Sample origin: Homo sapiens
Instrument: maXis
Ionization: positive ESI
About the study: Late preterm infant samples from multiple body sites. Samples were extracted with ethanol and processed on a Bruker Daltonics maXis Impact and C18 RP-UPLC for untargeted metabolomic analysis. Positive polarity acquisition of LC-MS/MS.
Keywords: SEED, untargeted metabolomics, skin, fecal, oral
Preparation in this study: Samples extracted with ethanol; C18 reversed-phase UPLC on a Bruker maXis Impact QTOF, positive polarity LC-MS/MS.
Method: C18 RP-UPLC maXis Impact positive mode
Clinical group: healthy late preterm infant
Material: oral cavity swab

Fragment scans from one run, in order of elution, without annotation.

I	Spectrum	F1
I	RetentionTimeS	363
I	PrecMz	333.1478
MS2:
(149.0576 999)
(105.0322 314)
(150.0608 104)
(215.0193 61)
(197.0090 41)
(106.0356 25)
(178.9991 22)
(95.0481 11)
(285.0606 10)

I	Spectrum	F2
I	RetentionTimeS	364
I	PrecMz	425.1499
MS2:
(425.1511 999)
(149.0572 324)
(105.0315 267)
(172.9385 98)
(341.1251 96)
(163.0726 77)
(334.0901 76)
(180.9862 71)
(359.1345 70)
(133.0975 70)
(152.9916 70)
(215.0186 69)
(190.9515 68)
(161.1317 64)

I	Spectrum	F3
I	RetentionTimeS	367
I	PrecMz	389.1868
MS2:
(233.0739 999)
(389.1863 898)
(234.0776 106)
(105.0313 44)
(149.0572 39)
(215.0194 27)
(149.0225 16)
(387.2191 16)
(178.9962 15)
(267.0518 15)
(197.0067 14)
(235.0797 14)
(132.0643 13)
(361.2317 12)

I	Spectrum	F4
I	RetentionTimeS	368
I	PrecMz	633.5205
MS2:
(337.0989 999)
(149.0570 642)
(338.1030 168)
(319.2178 132)
(227.1232 114)
(317.1313 114)
(283.0223 68)
(105.0321 64)
(399.0703 60)
(249.1089 60)
(150.0594 59)
(319.1806 58)
(334.0939 54)
(299.2506 48)

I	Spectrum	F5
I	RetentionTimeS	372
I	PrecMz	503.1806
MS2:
(149.0564 999)
(105.0315 124)
(150.0599 107)
(193.0815 45)
(99.0423 32)
(337.1200 23)
(282.0773 20)
(106.0351 14)

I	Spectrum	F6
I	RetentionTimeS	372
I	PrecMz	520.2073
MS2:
(149.0565 999)
(105.0316 111)
(150.0598 106)
(193.0823 66)
(184.0695 51)
(337.1209 37)
(271.0669 30)
(99.0421 23)
(333.0858 13)

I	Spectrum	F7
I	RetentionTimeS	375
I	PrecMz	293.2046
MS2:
(293.2044 999)
(151.1070 136)
(215.0177 136)
(95.0482 91)
(121.0630 81)
(197.0079 67)
(165.1235 52)
(149.0920 49)
(178.9977 45)
(149.0573 44)
(95.0838 43)
(105.0330 42)
(109.0631 36)
(119.0825 35)

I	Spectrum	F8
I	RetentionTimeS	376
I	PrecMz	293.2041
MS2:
(293.2039 999)
(151.1083 434)
(215.0163 325)
(197.0078 164)
(95.0460 149)
(105.0303 111)
(178.9953 107)
(149.0566 76)
(121.0612 74)
(165.1211 71)
(152.1111 66)
(81.0701 61)
(95.0838 55)
(93.0699 52)

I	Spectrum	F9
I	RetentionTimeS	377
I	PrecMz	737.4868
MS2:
(737.4865 999)
(734.3038 61)
(674.2827 25)
(735.3089 20)
(735.4225 9)
(337.0922 9)
(149.0565 9)
(157.0957 8)
(734.2419 7)
(117.0870 6)
(675.2878 6)
(239.0790 6)
(105.0331 5)
(365.1265 5)

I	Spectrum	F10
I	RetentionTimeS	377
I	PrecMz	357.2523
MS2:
(357.2530 999)
(249.0580 194)
(105.0307 94)
(192.9967 60)
(267.0685 58)
(163.0704 52)
(231.0506 45)
(174.9881 41)
(142.1576 36)
(149.0572 24)
(333.1098 24)
(285.0588 23)
(156.9783 23)
(250.0643 23)

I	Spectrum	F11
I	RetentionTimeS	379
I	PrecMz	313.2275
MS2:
(149.0561 999)
(105.0311 392)
(313.2267 224)
(293.2043 91)
(150.0592 44)
(249.0581 32)
(192.9969 19)
(174.9870 16)
(95.0474 16)
(294.2075 15)
(106.0347 14)
(231.0488 13)
(197.0077 12)
(109.0626 12)

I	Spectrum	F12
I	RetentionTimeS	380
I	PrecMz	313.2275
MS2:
(149.0560 999)
(105.0311 347)
(313.2278 274)
(150.0599 48)
(293.2050 29)
(215.0194 15)
(106.0349 13)
(95.0472 13)

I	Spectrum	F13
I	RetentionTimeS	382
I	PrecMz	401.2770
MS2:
(401.2768 999)
(345.1351 79)
(289.0745 19)
(346.1398 18)
(271.0616 13)
(105.0322 12)
(149.0557 12)
(215.0173 7)
(178.9971 5)

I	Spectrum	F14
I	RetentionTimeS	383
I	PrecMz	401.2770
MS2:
(401.2770 999)
(156.0759 59)
(345.1346 52)
(399.1729 50)
(155.0692 47)
(149.0551 33)
(212.1371 26)
(204.0390 22)
(105.0291 19)
(154.0604 17)
(157.0830 14)
(163.0719 11)
(289.0719 10)
(213.1406 9)

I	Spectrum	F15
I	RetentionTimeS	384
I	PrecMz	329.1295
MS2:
(149.0555 999)
(163.0708 501)
(119.0461 360)
(105.0307 283)
(164.0745 69)
(91.0529 41)
(150.0572 41)
(120.0479 34)
(149.0258 23)
(105.0655 23)
(106.0325 18)
(109.0629 13)
(177.1564 13)
(135.1128 12)

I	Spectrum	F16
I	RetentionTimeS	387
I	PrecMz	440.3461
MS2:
(105.0284 999)
(149.0564 727)
(278.0706 504)
(178.9940 352)
(283.0156 294)
(215.0152 265)
(89.0599 249)
(197.0057 230)
(163.0212 228)
(209.0542 200)
(121.0978 192)
(381.1812 192)
(267.0457 184)
(277.0517 178)

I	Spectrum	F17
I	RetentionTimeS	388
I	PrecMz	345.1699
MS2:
(345.1707 999)
(289.1089 510)
(105.0306 247)
(163.0707 212)
(233.0480 156)
(215.0382 87)
(290.1127 45)
(158.9769 23)
(210.9610 22)
(106.0341 21)
(285.0331 21)
(149.0565 20)
(164.0723 18)
(228.9688 16)

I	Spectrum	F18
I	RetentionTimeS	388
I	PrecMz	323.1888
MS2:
(136.9958 999)
(155.0055 140)
(109.0017 112)
(211.0671 38)
(137.9990 36)
(105.0305 17)

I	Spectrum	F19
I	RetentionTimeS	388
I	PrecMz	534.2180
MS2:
(149.0555 999)
(105.0304 111)
(150.0587 99)
(193.0804 86)
(531.3494 45)
(351.1323 32)
(113.0574 24)
(532.3513 23)
(194.0830 19)
(163.0703 15)
(417.1391 13)
(307.1026 12)
(106.0337 10)
(347.0970 10)

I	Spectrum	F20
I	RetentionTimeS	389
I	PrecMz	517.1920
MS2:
(149.0552 999)
(105.0314 108)
(150.0582 103)
(233.0719 91)
(193.0809 44)
(515.3525 44)
(113.0566 31)
(351.1443 15)
(234.0719 11)
(194.0828 10)

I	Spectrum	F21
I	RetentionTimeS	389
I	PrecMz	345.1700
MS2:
(105.0307 999)
(345.1689 704)
(163.0702 688)
(289.1079 329)
(164.0738 155)
(233.0464 130)
(106.0337 111)
(215.0366 69)
(149.0566 58)
(145.0949 54)
(107.0836 42)
(109.0973 38)
(290.1131 36)

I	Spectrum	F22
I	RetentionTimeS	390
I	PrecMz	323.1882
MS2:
(136.9959 999)
(155.0062 126)
(109.0014 109)
(137.9993 42)
(215.0145 38)
(211.0646 35)
(197.0072 21)
(105.0294 20)
(98.9815 16)
(193.0573 14)

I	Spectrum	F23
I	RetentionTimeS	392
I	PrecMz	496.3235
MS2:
(184.0669 999)
(104.1040 223)
(496.3253 168)
(185.0688 86)
(261.1015 69)
(86.0949 51)
(124.9965 49)
(313.2620 45)
(478.3163 37)
(105.0302 21)
(479.3198 19)
(258.0986 18)
(109.0978 18)
(314.2614 18)

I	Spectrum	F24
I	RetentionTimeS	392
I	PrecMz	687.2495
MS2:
(347.1478 999)
(365.1244 437)
(417.1696 212)
(447.1701 203)
(387.1526 179)
(361.2225 169)
(357.1384 161)
(297.1203 143)
(291.0911 129)
(684.3958 126)
(218.1327 117)
(348.1547 115)
(306.1280 114)
(327.1296 110)

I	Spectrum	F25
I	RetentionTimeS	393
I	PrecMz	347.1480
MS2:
(291.0861 999)
(235.0251 816)
(347.1478 583)
(155.0638 516)
(292.0896 155)
(178.9669 141)
(105.0295 109)
(236.0295 82)
(147.1138 78)
(81.0683 61)
(107.0810 59)
(160.9597 54)
(197.0021 53)
(289.1086 47)

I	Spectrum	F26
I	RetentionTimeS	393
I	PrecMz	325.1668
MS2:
(156.9842 999)
(138.9741 783)
(98.9812 617)
(110.9808 245)
(213.0455 82)
(136.9954 77)
(197.0049 37)
(215.0156 37)
(128.9897 34)
(105.0295 32)
(157.9882 32)
(174.9940 24)
(139.9764 23)
(116.9905 22)

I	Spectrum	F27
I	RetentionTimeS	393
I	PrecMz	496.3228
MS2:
(184.0669 999)
(261.1022 302)
(104.1038 207)
(496.3242 122)
(313.2666 63)
(124.9958 56)
(86.0930 56)
(149.0539 53)
(121.0990 53)
(133.0815 46)
(185.0702 45)
(345.1872 42)
(123.1109 39)
(285.0549 39)

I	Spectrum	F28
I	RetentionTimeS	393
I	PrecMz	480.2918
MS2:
(339.2787 999)
(340.2831 248)
(308.2825 120)
(135.1122 70)
(95.0834 67)
(83.0855 58)
(121.0970 58)
(233.0688 37)
(149.1286 34)
(265.2455 33)
(109.0977 32)
(111.1133 31)
(163.1430 31)
(341.2826 29)

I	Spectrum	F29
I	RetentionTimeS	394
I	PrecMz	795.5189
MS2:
(795.5201 999)
(339.2795 23)
(793.4395 13)
(133.0825 9)
(377.2122 8)
(177.1069 7)
(793.9544 7)
(477.2067 6)
(481.1986 6)
(480.2951 5)

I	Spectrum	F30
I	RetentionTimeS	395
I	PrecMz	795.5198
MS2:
(795.5187 999)
(792.4432 20)
(163.0705 17)
(792.9467 16)
(793.4508 16)
(184.0691 13)
(365.1238 13)
(451.1543 12)
(793.9525 10)
(362.1173 10)
(451.1993 10)
(133.0800 10)
(227.1225 9)
(450.2127 7)

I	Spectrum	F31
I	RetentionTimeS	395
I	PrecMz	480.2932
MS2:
(105.0299 999)
(163.0707 894)
(339.2769 259)
(362.1174 235)
(310.1047 158)
(249.9861 111)
(215.0155 110)
(267.9899 97)
(308.2852 89)
(164.0723 80)
(340.2771 77)
(197.0043 72)
(480.2868 60)
(399.0993 58)

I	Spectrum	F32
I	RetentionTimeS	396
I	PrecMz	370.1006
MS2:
(105.0300 999)
(163.0695 389)
(253.0067 165)
(209.0178 117)
(106.0330 77)
(150.9782 66)
(164.0724 49)
(212.9774 48)
(95.0458 41)
(234.9962 35)
(168.9881 33)
(357.0281 32)
(77.0376 29)
(191.0066 28)

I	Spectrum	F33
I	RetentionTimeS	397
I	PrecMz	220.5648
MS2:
(105.0310 999)
(215.0150 761)
(150.9789 696)
(197.0049 497)
(168.9890 315)
(178.9946 300)
(160.9846 130)
(77.0356 128)
(216.0207 110)
(95.0455 104)
(148.9829 74)
(106.0342 66)
(132.9681 55)
(212.9764 51)

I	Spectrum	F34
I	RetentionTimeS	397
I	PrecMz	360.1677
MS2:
(105.0299 999)
(163.0695 873)
(215.0149 126)
(197.0054 85)
(164.0727 74)
(106.0331 61)
(178.9952 47)
(95.0459 26)
(160.9851 18)
(77.0360 17)
(255.0438 12)

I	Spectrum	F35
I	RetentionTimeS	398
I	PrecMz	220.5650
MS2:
(105.0302 999)
(215.0147 784)
(197.0052 515)
(150.9789 510)
(178.9941 281)
(168.9873 249)
(160.9852 144)
(106.0345 131)
(209.0199 113)
(95.0451 108)
(77.0367 103)
(148.9835 54)
(151.9786 54)
(186.9955 53)

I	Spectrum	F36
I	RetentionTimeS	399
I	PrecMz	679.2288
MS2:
(337.0924 999)
(365.1219 700)
(676.3780 228)
(676.8809 225)
(338.0957 188)
(366.1263 164)
(677.3810 82)
(367.1279 28)
(133.0803 27)
(339.0991 26)
(261.1007 16)
(379.1021 14)
(233.1836 13)
(335.2062 13)

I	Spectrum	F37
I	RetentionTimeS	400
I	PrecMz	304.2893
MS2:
(91.0517 999)
(212.2297 979)
(304.2886 692)
(105.0315 159)
(150.9783 142)
(149.0536 133)
(168.9901 113)
(213.2321 106)
(197.0014 94)
(92.0545 65)
(195.0040 64)
(106.0330 59)
(212.9752 59)
(215.0184 55)

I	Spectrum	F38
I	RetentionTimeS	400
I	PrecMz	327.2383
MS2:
(327.2383 999)
(105.0303 168)
(285.0542 57)
(95.0813 52)
(215.0149 52)
(253.0040 51)
(197.0029 42)
(109.0975 40)
(301.1270 39)

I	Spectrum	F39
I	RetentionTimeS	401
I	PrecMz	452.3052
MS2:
(155.0641 999)
(163.1266 414)
(145.1165 292)
(317.1846 266)
(89.0576 228)
(157.0788 218)
(105.0301 168)
(295.0624 163)
(173.0739 158)
(111.0394 128)
(217.0979 114)
(149.0541 97)
(156.0684 95)
(261.1242 89)

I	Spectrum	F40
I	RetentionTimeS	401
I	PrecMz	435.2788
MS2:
(155.0638 999)
(157.0801 236)
(111.0396 182)
(89.0561 167)
(163.1275 162)
(173.0732 111)
(156.0667 108)
(149.0546 103)
(145.1151 101)
(317.1842 90)
(105.0288 80)
(163.0692 69)
(217.0980 64)
(101.0932 57)

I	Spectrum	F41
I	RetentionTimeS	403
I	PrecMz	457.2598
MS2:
(457.2596 999)
(454.1763 113)
(163.0714 35)
(455.1774 33)
(105.0297 30)
(313.1522 22)
(149.0513 18)
(285.0755 12)
(419.1633 11)
(171.1076 10)
(123.0762 10)
(191.1049 9)

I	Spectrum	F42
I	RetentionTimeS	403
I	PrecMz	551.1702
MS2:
(149.0538 999)
(105.0296 117)
(150.0569 104)
(163.0695 70)
(193.0779 70)
(333.0822 23)
(548.3583 23)

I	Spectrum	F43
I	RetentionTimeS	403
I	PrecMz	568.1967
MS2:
(149.0539 999)
(227.1661 410)
(199.1728 227)
(340.2465 187)
(105.0299 87)
(150.0568 83)
(86.0939 59)
(453.3261 58)
(193.0768 56)
(228.1681 50)
(267.2327 34)
(341.2513 31)
(295.2264 28)
(163.0685 25)

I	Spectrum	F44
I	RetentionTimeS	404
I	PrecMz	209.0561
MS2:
(105.0299 999)
(197.0054 359)
(149.0525 278)
(95.0453 192)
(178.9947 150)
(77.0348 110)
(160.9829 59)
(106.0336 54)
(105.0648 48)
(150.0594 44)

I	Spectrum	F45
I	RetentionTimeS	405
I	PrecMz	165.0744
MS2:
(105.0310 999)
(95.0457 316)
(77.0366 228)
(106.0336 148)
(96.0489 33)
(78.0397 23)
(163.0690 17)

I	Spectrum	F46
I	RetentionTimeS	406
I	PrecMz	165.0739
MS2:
(105.0310 999)
(95.0456 317)
(77.0366 235)
(106.0339 140)
(96.0488 30)
(78.0397 23)
(163.0687 17)

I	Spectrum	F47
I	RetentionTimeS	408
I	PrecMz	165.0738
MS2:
(105.0309 999)
(95.0455 340)
(77.0364 225)
(106.0338 134)
(96.0494 35)
(78.0403 19)
(163.0683 14)

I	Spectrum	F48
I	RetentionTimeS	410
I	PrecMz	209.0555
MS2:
(105.0293 999)
(197.0028 530)
(149.0531 394)
(178.9925 237)
(95.0447 178)
(160.9827 49)

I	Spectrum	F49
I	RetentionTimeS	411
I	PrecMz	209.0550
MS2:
(105.0296 999)
(197.0023 393)
(178.9937 304)
(95.0456 205)
(149.0528 197)
(77.0376 106)
(160.9834 60)
(116.9937 51)
(150.0537 51)
(203.0503 46)
(106.0391 45)

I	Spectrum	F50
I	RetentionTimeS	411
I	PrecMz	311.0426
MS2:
(149.0524 999)
(105.0292 744)
(215.0128 288)
(150.9766 179)
(197.0030 168)
(178.9939 89)
(167.9783 73)
(253.0059 67)
(168.9898 66)
(230.9852 65)
(209.0148 62)
(212.9743 60)
(93.0662 53)

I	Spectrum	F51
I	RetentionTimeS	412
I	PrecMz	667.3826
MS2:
(133.0793 999)
(177.1031 596)
(247.1934 501)
(89.0555 491)
(144.0700 377)
(291.2177 347)
(166.0819 340)
(451.2089 300)
(121.0586 292)
(407.1820 274)
(495.2354 194)
(124.0748 185)
(221.1265 172)
(87.0396 143)

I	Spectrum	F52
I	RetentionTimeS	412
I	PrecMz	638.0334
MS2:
(133.0791 999)
(89.0557 581)
(247.1930 550)
(177.1035 542)
(291.2168 385)
(144.0698 374)
(121.0591 318)
(451.2071 293)
(166.0818 276)
(407.1841 242)
(495.2317 224)
(124.0745 214)
(337.1874 182)
(102.0630 181)

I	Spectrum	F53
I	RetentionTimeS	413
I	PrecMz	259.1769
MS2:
(101.0550 999)
(111.0391 842)
(83.0466 416)
(129.0486 272)
(105.0642 98)
(133.0954 71)
(102.0602 65)
(203.1780 64)
(112.0450 59)
(147.0565 55)

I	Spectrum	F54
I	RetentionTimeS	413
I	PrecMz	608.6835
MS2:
(133.0791 999)
(89.0557 661)
(177.1034 578)
(247.1934 466)
(291.2169 303)
(121.0588 296)
(407.1838 286)
(144.0697 263)
(451.2082 253)
(166.0832 228)
(495.2315 218)
(124.0754 197)
(165.0826 181)
(102.0637 168)

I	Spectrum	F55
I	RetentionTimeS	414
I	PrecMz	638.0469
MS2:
(133.0823 999)
(89.0578 577)
(177.1067 558)
(247.1985 557)
(337.1946 506)
(121.0612 306)
(144.0721 290)
(407.1926 269)
(451.2182 263)
(355.2056 249)
(291.2231 248)
(166.0855 218)
(165.0859 214)
(124.0770 175)

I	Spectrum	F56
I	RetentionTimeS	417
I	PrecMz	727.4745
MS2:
(133.0882 999)
(247.2094 559)
(89.0618 556)
(177.1151 498)
(724.4400 445)
(291.2369 423)
(724.9435 368)
(121.0670 293)
(124.0827 230)
(725.4463 209)
(165.0933 183)
(144.0792 161)
(102.0696 158)
(155.1023 151)

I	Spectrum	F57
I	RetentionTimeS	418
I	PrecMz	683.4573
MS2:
(133.0902 999)
(680.4243 776)
(247.2133 596)
(89.0628 575)
(680.9260 571)
(177.1178 445)
(291.2408 387)
(121.0686 376)
(681.4287 270)
(165.0964 232)
(124.0849 216)
(102.0713 205)
(147.0849 185)
(155.1044 146)

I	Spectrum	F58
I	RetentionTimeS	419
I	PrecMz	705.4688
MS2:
(133.0902 999)
(702.4380 943)
(702.9404 631)
(247.2134 582)
(89.0631 556)
(177.1177 480)
(291.2407 437)
(703.4430 362)
(121.0688 306)
(144.0815 202)
(124.0848 196)
(451.2443 188)
(165.0957 186)
(166.0958 177)

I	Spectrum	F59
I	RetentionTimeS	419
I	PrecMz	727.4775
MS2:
(133.0901 999)
(724.4530 809)
(724.9555 722)
(247.2129 557)
(89.0631 551)
(177.1178 504)
(291.2406 390)
(725.4595 361)
(121.0690 288)
(144.0815 235)
(451.2451 214)
(166.0957 199)
(407.2162 190)
(165.0961 185)

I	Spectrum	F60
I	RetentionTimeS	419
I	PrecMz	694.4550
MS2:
(133.0900 999)
(89.0630 651)
(247.2133 621)
(291.2411 523)
(177.1178 479)
(451.2437 294)
(407.2179 280)
(121.0685 274)
(144.0815 230)
(495.2715 210)
(147.0845 178)
(165.0963 176)
(669.4000 165)
(166.0954 162)
